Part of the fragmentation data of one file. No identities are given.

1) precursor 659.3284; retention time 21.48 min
659.328 (999), 497.276 (19), 319.227 (18), 641.319 (11), 498.279 (5)
